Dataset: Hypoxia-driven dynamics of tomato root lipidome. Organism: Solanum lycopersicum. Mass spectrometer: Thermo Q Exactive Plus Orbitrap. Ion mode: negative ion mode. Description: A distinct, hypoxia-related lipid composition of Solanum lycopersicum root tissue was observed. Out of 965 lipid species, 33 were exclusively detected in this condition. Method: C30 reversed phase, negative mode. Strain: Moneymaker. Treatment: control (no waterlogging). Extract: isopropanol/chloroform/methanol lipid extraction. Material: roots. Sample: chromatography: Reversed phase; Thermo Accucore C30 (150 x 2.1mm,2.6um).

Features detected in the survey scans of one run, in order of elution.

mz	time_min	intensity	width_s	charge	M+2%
117.918	5.75	5.1e5	9	-	-
100.925	5.75	4.2e5	33	-	-
118.931	5.75	9.4e4	269	-	-
158.969	5.75	5.8e4	11	-	-
615.315	5.78	1.8e5	10	1	-
266.148	5.78	1.5e5	8	-	-
115.915	5.78	1.3e5	22	-	-
661.305	5.78	1.2e5	11	1	-
547.328	5.78	1.1e5	6	1	-
408.335	5.78	8.0e4	10	-	-
106.917	5.78	6.2e4	467	-	-
461.247	5.78	5.3e4	10	-	-
174.925	5.80	6.8e4	39	-	-
116.924	5.88	7.8e4	18	-	-
115.960	5.91	1.0e5	21	-	-
201.849	5.91	5.6e4	49	-	-
129.935	5.91	5.5e4	21	-	-
158.892	5.91	5.5e4	22	-	-
117.918	5.93	4.6e5	10	-	-
299.259	5.93	5.3e4	22	-	-
241.913	5.95	8.2e4	54	-	-
160.892	5.97	9.8e4	29	-	-
173.925	5.98	4.6e5	62	-	-
115.915	5.98	1.3e5	20	-	-
127.039	5.98	7.0e4	33	-	-
200.884	6.00	6.3e4	60	-	-
343.249	6.08	5.4e4	12	-	-
216.853	6.10	1.2e5	528	-	-
418.876	6.10	7.9e4	55	-	-
287.904	6.10	7.4e4	60	-	-
665.358	6.13	2.5e5	10	1	-
158.892	6.13	5.2e4	18	-	-
213.918	6.15	1.4e5	46	-	-
115.959	6.20	1.1e5	22	-	-
144.978	6.20	7.1e4	78	-	-
117.918	6.21	4.9e5	32	-	-
100.925	6.21	4.4e5	14	-	-
257.909	6.21	2.5e5	59	-	-
115.915	6.21	1.3e5	49	-	-
552.331	6.21	9.6e4	12	-	-
115.961	6.21	9.6e4	18	-	-
144.917	6.24	8.5e4	9	-	-
179.892	6.24	7.9e4	63	-	-
116.924	6.24	7.7e4	11	-	-
112.981	6.24	7.6e4	11	-	-
144.916	6.26	8.6e4	49	-	-
112.946	6.26	7.9e4	14	-	-
112.980	6.29	8.9e4	31	-	-
144.867	6.29	7.3e4	15	-	-
116.887	6.29	5.4e4	46	-	-
100.925	6.32	4.3e5	71	-	-
417.876	6.32	1.8e5	59	-	-
158.892	6.32	6.0e4	11	-	-
301.904	6.38	7.1e4	60	-	-
405.268	6.41	5.2e4	9	-	-
144.928	6.43	9.5e4	57	-	-
244.849	6.43	7.0e4	60	-	-
116.924	6.45	7.9e4	27	-	-
371.886	6.45	7.1e4	15	-	-
116.931	6.45	6.1e4	61	-	-
115.878	6.47	9.8e4	29	-	-
163.896	6.49	1.0e5	59	-	-
299.259	6.49	1.0e5	22	-	-
293.870	6.49	8.8e4	47	1	-
198.864	6.49	8.4e4	203	-	-
144.916	6.52	8.5e4	35	-	-
214.909	6.52	5.3e4	49	-	-
144.979	6.54	7.5e4	26	-	-
158.967	6.62	9.4e4	17	-	-
356.166	6.64	1.6e5	17	-	-
437.206	6.64	1.0e5	18	1	-
159.039	6.64	1.0e5	17	-	-
398.161	6.64	8.4e4	18	-	-
402.161	6.64	7.2e4	15	-	-
112.998	6.64	6.2e4	21	-	-
407.169	6.64	5.1e4	20	-	-
127.039	6.69	7.0e4	18	-	-
501.314	6.72	1.1e5	21	1	-
112.987	6.74	1.0e5	15	-	-
158.980	6.74	7.6e4	23	-	-
485.349	6.76	1.4e5	26	1	-
679.373	6.76	1.2e5	9	1	-
551.199	6.76	5.8e4	18	-	-
655.160	6.76	5.3e4	15	1	-
112.980	6.79	1.3e5	23	-	-
339.233	6.82	4.9e5	18	1	-
514.133	6.82	2.5e5	17	1	-
255.233	6.82	2.0e5	18	1	-
248.960	6.82	2.0e5	17	-	-
301.239	6.82	1.3e5	18	-	-
384.161	6.82	1.3e5	20	-	-
112.946	6.82	1.3e5	18	-	-
383.259	6.82	1.2e5	18	-	-
158.968	6.82	1.1e5	20	-	-
158.981	6.82	1.1e5	24	-	-
158.910	6.82	8.6e4	21	-	-
158.968	6.82	7.8e4	51	-	-
353.164	6.82	7.1e4	15	-	-
597.189	6.82	6.9e4	21	-	-
610.391	6.82	6.9e4	7	-	-
